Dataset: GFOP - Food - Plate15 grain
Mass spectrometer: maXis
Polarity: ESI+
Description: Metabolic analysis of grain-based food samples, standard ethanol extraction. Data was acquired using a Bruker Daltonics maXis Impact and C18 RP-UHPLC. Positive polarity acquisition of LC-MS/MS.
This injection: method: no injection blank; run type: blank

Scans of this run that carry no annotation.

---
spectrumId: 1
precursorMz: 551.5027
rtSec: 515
mz: [478.3228,551.5055]
y: [267,1000]

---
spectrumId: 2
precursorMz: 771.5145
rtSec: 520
mz: [146.9830,184.0740,195.0042,306.2813,577.5132,578.5240,579.5262,599.5020,600.5092,760.5751,769.5049,771.5165]
y: [126,1000,632,51,175,61,51,70,88,74,50,209]

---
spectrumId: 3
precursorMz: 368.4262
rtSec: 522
mz: [324.3266,325.3339,368.4242]
y: [100,52,1000]

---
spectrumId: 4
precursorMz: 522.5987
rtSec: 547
mz: [381.3330,522.5969]
y: [35,1000]

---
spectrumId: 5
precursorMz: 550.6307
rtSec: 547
mz: [239.2325,298.3493,550.6286]
y: [28,19,1000]

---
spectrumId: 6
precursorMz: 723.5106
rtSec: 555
mz: [109.1035,148.9988,239.2334,309.2773,313.2747,385.2366,386.2423,551.5061,552.5028,553.5176,579.5270,597.4839,721.4977]
y: [70,58,107,76,128,66,51,1000,273,92,68,90,51]

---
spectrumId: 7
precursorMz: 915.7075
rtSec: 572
mz: [277.2114,278.2204,307.2658,317.2097,324.9967,337.2720,597.4839,599.5017,600.5054,601.5135,614.4883,615.4860,635.4647,636.4738,637.4785,638.4901,782.5697,912.5767,913.6392,915.7069]
y: [24,22,22,126,16,19,16,40,18,32,47,25,80,47,75,21,17,19,23,1000]

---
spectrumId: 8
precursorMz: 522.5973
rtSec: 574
mz: [270.3149,522.5981]
y: [23,1000]

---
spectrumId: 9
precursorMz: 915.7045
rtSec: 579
mz: [259.2040,260.2079,263.2379,268.0028,277.2221,278.2170,283.9976,317.2100,318.2133,337.2730,338.0788,599.4960,600.5077,601.5187,613.4814,614.4885,615.5074,616.5070,635.4632,636.4706,637.4756,638.4849,911.7225,912.7552,913.6288,915.7051]
y: [21,17,22,19,30,29,33,151,37,24,22,38,36,16,37,45,28,15,126,40,65,28,15,23,19,1000]

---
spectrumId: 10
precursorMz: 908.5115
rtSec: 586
mz: [175.1530,184.0755,268.0051,277.2163,283.9982,303.9853,305.9797,306.9803,307.9729,333.2076,337.2744,599.5057,600.4999,603.5356,613.4811,614.4867,906.5105,908.5085]
y: [46,56,82,292,85,76,1000,177,44,70,87,209,74,65,333,151,60,489]

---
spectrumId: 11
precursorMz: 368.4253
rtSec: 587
mz: [324.2999,324.3270,368.4275]
y: [55,213,1000]

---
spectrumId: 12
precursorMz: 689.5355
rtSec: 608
mz: [282.2830,409.2913,575.5008,576.5125,686.4481,689.5303]
y: [63,65,108,51,53,1000]
